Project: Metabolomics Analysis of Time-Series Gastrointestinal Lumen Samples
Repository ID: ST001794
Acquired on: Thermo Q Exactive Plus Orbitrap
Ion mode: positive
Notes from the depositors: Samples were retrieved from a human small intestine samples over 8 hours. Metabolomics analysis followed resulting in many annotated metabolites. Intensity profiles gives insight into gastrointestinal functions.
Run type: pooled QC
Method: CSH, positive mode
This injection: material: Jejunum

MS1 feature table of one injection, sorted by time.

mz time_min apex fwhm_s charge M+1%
367.3370 12.34 2.4e5 2 - -
160.0150 12.34 2.2e5 9 - -
501.4103 12.34 2.0e5 3 - -
490.8712 12.34 1.8e5 4 - -
243.9425 12.34 1.6e5 3 - -
121.0288 12.34 1.5e5 4 - -
257.1693 12.34 1.5e5 8 - -
394.2948 12.35 1.6e5 8 - -
312.2546 12.35 1.5e5 7 - -
402.8262 12.35 1.3e5 9 - -
366.3744 12.35 2.2e5 11 - -
451.3625 12.35 1.7e5 2 - -
481.2555 12.35 1.4e5 4 - -
232.1150 12.35 1.2e5 32 - -
536.8037 12.35 1.2e5 3 - -
282.2229 12.36 1.4e5 4 - -
214.9580 12.37 2.2e5 2 - -
213.2285 12.37 2.2e5 4 - -
214.0334 12.38 8.9e5 27 - -
225.1969 12.38 2.8e5 50 - -
1101.0724 12.38 3.5e5 2 1 75
195.1865 12.38 3.4e5 31 - -
130.1619 12.38 3.0e5 3 - -
1072.0210 12.38 2.9e5 2 - -
140.9978 12.38 1.3e5 7 - -
214.1448 12.39 7.2e5 7 - -
144.1752 12.41 3.5e5 48 - -
391.2561 12.41 2.1e5 39 - -
1323.2475 12.41 1.7e5 2 - -
191.0711 12.41 1.2e5 6 - -
534.4538 12.42 3.3e5 49 1 56
198.1775 12.42 2.9e5 23 - -
186.2224 12.42 2.7e5 47 - -
458.4220 12.42 2.2e5 4 - -
480.8425 12.42 2.1e5 3 - -
448.3523 12.42 1.7e5 5 - -
130.1538 12.42 1.5e5 8 - -
501.4104 12.42 1.9e5 4 - -
371.3646 12.42 1.5e5 10 - -
397.3443 12.42 1.3e5 10 - -
279.2332 12.42 1.2e5 7 - -
213.1918 12.43 2.2e5 14 - -
287.1802 12.43 1.7e5 5 - -
506.4223 12.43 1.5e5 4 - -
548.8303 12.43 1.4e5 4 - -
412.8548 12.44 2.0e5 29 - -
159.0270 12.44 1.7e5 3 - -
344.8674 12.44 1.7e5 5 - -
158.0198 12.44 1.6e5 5 - -
425.4481 12.45 1.3e5 10 - -
310.2389 12.45 1.9e5 19 - -
1391.3094 12.45 1.7e5 2 - -
857.7418 12.46 6.0e5 3 1 59
209.2020 12.46 3.1e5 45 - -
1373.2112 12.46 1.3e5 2 1 122
468.8168 12.46 1.3e5 6 - -
241.1744 12.47 6.3e5 55 - -
214.0713 12.47 4.5e5 12 - -
1388.2313 12.47 1.5e5 1 - -
166.1596 12.47 1.3e5 15 - -
472.4377 12.47 1.2e5 6 - -
158.0353 12.48 1.6e5 7 - -
130.1863 12.48 1.2e5 15 - -
410.8577 12.48 3.7e5 41 - -
214.1129 12.48 2.0e5 3 - -
302.1988 12.49 1.5e5 3 - -
142.1596 12.49 1.3e5 4 - -
161.0075 12.49 1.3e5 11 - -
588.8212 12.49 1.3e5 5 - -
354.8958 12.50 2.2e5 15 - -
342.1930 12.50 1.9e5 3 - -
682.8083 12.50 1.6e5 14 - -
478.4310 12.50 1.6e5 14 - -
297.2914 12.51 3.5e5 49 - -
548.4694 12.51 2.5e5 20 - -
750.7963 12.51 1.8e5 3 - -
214.0645 12.51 1.7e5 4 - -
399.3598 12.51 1.7e5 9 - -
130.1652 12.51 1.7e5 3 - -
304.0603 12.51 1.2e5 18 - -
172.2067 12.51 4.2e5 49 - -
329.1055 12.51 1.3e5 4 - -
214.1101 12.52 2.7e5 7 - -
159.0272 12.52 2.3e5 5 - -
342.8700 12.52 2.1e5 12 - -
515.4265 12.52 1.4e5 4 - -
470.8138 12.52 1.3e5 6 - -
210.0591 12.53 1.9e5 3 - -
258.1283 12.53 1.3e5 4 - -
402.8262 12.53 1.2e5 4 - -
397.3803 12.54 5.3e5 41 - -
283.2755 12.54 4.6e5 51 1 16
530.8626 12.54 2.6e5 16 - -
481.4004 12.54 2.0e5 10 - -
292.2277 12.54 1.7e5 3 - -
381.2997 12.54 1.4e5 9 - -
425.4486 12.54 1.3e5 1 - -
616.8184 12.54 1.2e5 3 - -
352.8990 12.54 6.2e5 49 - -
450.3593 12.54 3.9e5 47 - -
158.1910 12.54 2.6e5 48 - -
123.0993 12.54 1.5e5 46 - -
131.1567 12.54 1.3e5 4 - -
274.8823 12.54 1.3e5 5 - -
598.8505 12.55 3.4e5 17 - -
318.2417 12.55 2.4e5 18 - -
278.2490 12.55 2.0e5 4 - -
391.3157 12.55 1.8e5 8 - -
130.1648 12.55 1.8e5 3 - -
352.2472 12.55 1.7e5 3 - -
177.0222 12.55 1.5e5 2 - -
170.1182 12.55 1.5e5 2 - -
209.0816 12.55 1.5e5 4 - -
301.1956 12.56 6.6e5 48 - -
214.9577 12.56 2.0e5 11 - -
666.8375 12.56 1.6e5 3 - -
140.1269 12.56 1.4e5 9 - -
214.0299 12.57 5.6e5 10 - -
237.0766 12.57 2.4e5 23 - -
285.2912 12.57 1.4e5 6 - -
130.1618 12.57 3.9e5 5 - -
422.8835 12.57 2.5e5 23 - -
256.0472 12.57 1.6e5 3 - -
614.8208 12.57 1.5e5 9 - -
447.9055 12.57 1.4e5 9 - -
212.0753 12.58 4.8e5 58 - -
196.1801 12.58 1.8e5 20 - -
223.2175 12.58 1.2e5 5 - -
214.1129 12.59 2.3e5 7 - -
210.0592 12.59 1.9e5 3 - -
214.1476 12.60 9.0e5 18 - -
304.2623 12.60 1.9e5 4 - -
284.9944 12.60 1.4e5 4 - -
214.1501 12.61 7.8e5 13 - -
415.2741 12.61 2.7e5 13 - -
546.8331 12.61 2.7e5 17 - -
284.9113 12.61 2.1e5 16 - -
156.1390 12.61 1.9e5 2 - -
158.0198 12.61 1.6e5 4 - -
142.1596 12.61 1.4e5 5 - -
420.8865 12.61 7.2e5 49 - -
488.8742 12.61 6.4e5 30 - -
506.4221 12.61 1.5e5 8 - -
130.1648 12.61 1.5e5 6 - -
201.0591 12.61 1.4e5 4 - -
336.2521 12.62 3.0e5 18 - -
130.1536 12.62 1.4e5 4 - -
200.0746 12.63 3.9e5 58 - -
214.0645 12.63 2.0e5 6 - -
155.1548 12.63 1.7e5 5 - -
663.4555 12.63 1.2e5 5 - -
214.0361 12.64 6.5e5 13 - -
803.5462 12.64 1.6e5 3 - -
334.2365 12.64 1.4e5 4 - -
140.9980 12.64 1.4e5 16 - -
764.5775 12.64 1.3e5 2 - -
183.1945 12.64 1.2e5 7 - -
153.1392 12.64 4.8e5 45 - -
684.8059 12.64 1.3e5 11 - -
130.1862 12.64 1.3e5 4 - -
239.2256 12.65 6.5e5 39 1 17
490.8714 12.65 2.1e5 12 - -
152.1440 12.65 1.3e5 4 - -
694.8348 12.65 1.3e5 8 - -
167.1549 12.66 2.7e5 10 - -
556.8622 12.67 4.2e5 18 - -
449.3392 12.67 4.2e5 12 1 32
214.0713 12.67 3.5e5 6 - -
234.1159 12.67 1.2e5 3 - -
692.8376 12.67 4.0e5 10 - -
229.1097 12.67 2.0e5 8 - -
558.8596 12.67 1.6e5 7 - -
802.8142 12.67 1.2e5 6 - -
762.8220 12.67 1.2e5 2 - -
125.1078 12.68 8.6e5 3 - -
744.8540 12.68 3.9e5 4 - -
624.8499 12.68 3.9e5 3 - -
760.8259 12.68 3.8e5 5 - -
828.8126 12.68 2.6e5 2 - -
896.8021 12.68 2.0e5 2 - -
663.8588 12.68 1.2e5 2 - -
736.8599 12.69 7.0e5 1 - -
429.2419 12.69 6.2e5 3 1 26
1110.7951 12.69 5.7e5 2 - -
668.8727 12.69 5.6e5 2 - -
178.1345 12.69 5.3e5 2 - -
217.1055 12.69 5.0e5 5 - -
880.8291 12.69 2.7e5 2 - -
194.1294 12.69 2.6e5 2 - -
948.8168 12.69 2.5e5 2 - -
757.8542 12.69 2.4e5 2 - -
697.8530 12.69 1.9e5 1 - -
655.8733 12.69 1.9e5 2 - -
833.8283 12.69 1.9e5 2 - -
731.8465 12.69 1.9e5 2 - -
812.8396 12.69 1.6e5 2 - -
1016.8038 12.69 1.6e5 2 - -
1084.7925 12.69 1.4e5 2 - -
247.1672 12.69 1.3e5 2 - -
1042.8059 12.70 7.6e5 1 - -
218.1522 12.70 2.2e5 5 - -
178.1234 12.70 2.1e5 2 - -
723.8603 12.70 2.0e5 3 - -
242.9265 12.70 1.8e5 1 - -
242.1217 12.70 8.0e5 3 - -
214.1451 12.70 5.7e5 4 - -
187.0583 12.70 5.0e5 3 1 22
258.0986 12.70 4.5e5 3 - -
692.9201 12.70 2.9e5 2 - -
760.9085 12.70 2.6e5 1 - -
220.1682 12.70 1.9e5 5 - -
488.9575 12.71 7.8e5 2 - -
198.9574 12.71 6.3e5 2 - -
284.9945 12.71 6.2e5 2 - -
420.9697 12.71 5.1e5 2 - -
556.9455 12.71 5.0e5 2 - -
624.9331 12.71 4.1e5 2 - -
140.0688 12.71 3.3e5 4 - -
740.8431 12.71 2.8e5 3 - -
808.8319 12.71 2.2e5 2 - -
160.1815 12.71 1.6e5 2 - -
662.9100 12.71 1.5e5 1 - -
876.8190 12.71 1.4e5 2 - -
260.0947 12.71 1.2e5 2 - -
214.1061 12.72 5.3e5 11 - -
128.9540 12.72 5.2e5 2 - -
264.9295 12.72 4.9e5 2 - -
468.8925 12.72 3.8e5 2 - -
536.8801 12.72 3.3e5 3 - -
400.9049 12.72 3.2e5 3 - -
672.8557 12.72 2.8e5 3 - -
332.9172 12.72 2.5e5 2 - -
604.8676 12.72 2.3e5 3 - -
172.2067 12.73 4.2e5 3 - -
173.0791 12.73 3.8e5 10 - -
258.1508 12.73 2.5e5 6 - -
214.1166 12.73 1.6e5 4 - -
198.1955 12.73 1.3e5 11 - -
540.8917 12.74 7.2e5 17 1 13
608.8792 12.74 7.0e5 5 - -
472.9039 12.74 6.8e5 5 1 5
676.8672 12.74 4.3e5 3 - -
744.8551 12.74 3.9e5 3 - -
854.8307 12.74 2.2e5 3 - -
786.8425 12.74 2.0e5 4 - -
718.8535 12.74 1.7e5 4 - -
598.8504 12.74 1.3e5 6 - -
186.2225 12.75 2.6e5 3 - -
670.8499 12.75 1.4e5 7 - -
214.0647 12.76 1.4e5 3 - -
216.9236 12.78 2.3e5 10 - -
352.8990 12.78 1.9e5 7 - -
488.8745 12.79 2.0e5 7 - -
602.8624 12.79 1.8e5 11 - -
492.8861 12.79 1.5e5 16 - -
214.1129 12.79 1.6e5 8 - -
214.0678 12.82 1.8e5 10 - -
214.1168 12.82 1.5e5 8 - -
164.9213 12.83 1.3e5 8 - -
534.8746 12.85 2.3e5 13 - -
135.1021 12.87 5.6e5 4 - -
139.1235 12.90 4.8e5 12 - -
198.1774 12.95 2.3e5 4 - -
125.9867 12.97 3.6e5 6 - -
